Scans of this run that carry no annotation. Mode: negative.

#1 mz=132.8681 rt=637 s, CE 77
MAJOR: 132.868 | MINOR: 60.012 93.814 101.254 115.142 116.409 119.274

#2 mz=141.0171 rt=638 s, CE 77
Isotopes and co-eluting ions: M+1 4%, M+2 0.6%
MAJOR: 59.014

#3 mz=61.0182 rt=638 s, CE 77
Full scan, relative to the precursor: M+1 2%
MAJOR: 61.018

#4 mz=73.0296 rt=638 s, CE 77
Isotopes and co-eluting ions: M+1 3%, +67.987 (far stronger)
MAJOR: 73.030 | MINOR: 69.586

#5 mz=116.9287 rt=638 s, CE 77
MAJOR: 99.926 116.929 | MINOR: 66.450 73.030

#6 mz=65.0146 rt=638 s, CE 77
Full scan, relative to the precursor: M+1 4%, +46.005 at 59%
MAJOR: 65.015 | MINOR: 53.700

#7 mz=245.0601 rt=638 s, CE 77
MAJOR: 61.989 129.104 160.082 | MODERATE: 88.876 97.094 142.059 201.125

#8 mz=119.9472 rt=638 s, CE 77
MAJOR: 61.988 | MODERATE: 112.929

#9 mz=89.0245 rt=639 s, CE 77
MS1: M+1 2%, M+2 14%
MAJOR: 43.019 89.025

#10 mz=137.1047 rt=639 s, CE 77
MAJOR: 137.105 | MINOR: 94.966

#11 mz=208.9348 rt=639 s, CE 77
MAJOR: 74.398 94.918 94.926 127.774 146.680 169.254

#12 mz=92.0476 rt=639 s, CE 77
MAJOR: 92.048 | MODERATE: 40.039 62.084 65.015

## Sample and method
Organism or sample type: Escherichia coli
Mass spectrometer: Thermo Orbitrap Exploris 240
Sample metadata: material: bacterial cell pellet; time: 2 h; dose: 4x MIC; strain: clinical isolate
Dataset: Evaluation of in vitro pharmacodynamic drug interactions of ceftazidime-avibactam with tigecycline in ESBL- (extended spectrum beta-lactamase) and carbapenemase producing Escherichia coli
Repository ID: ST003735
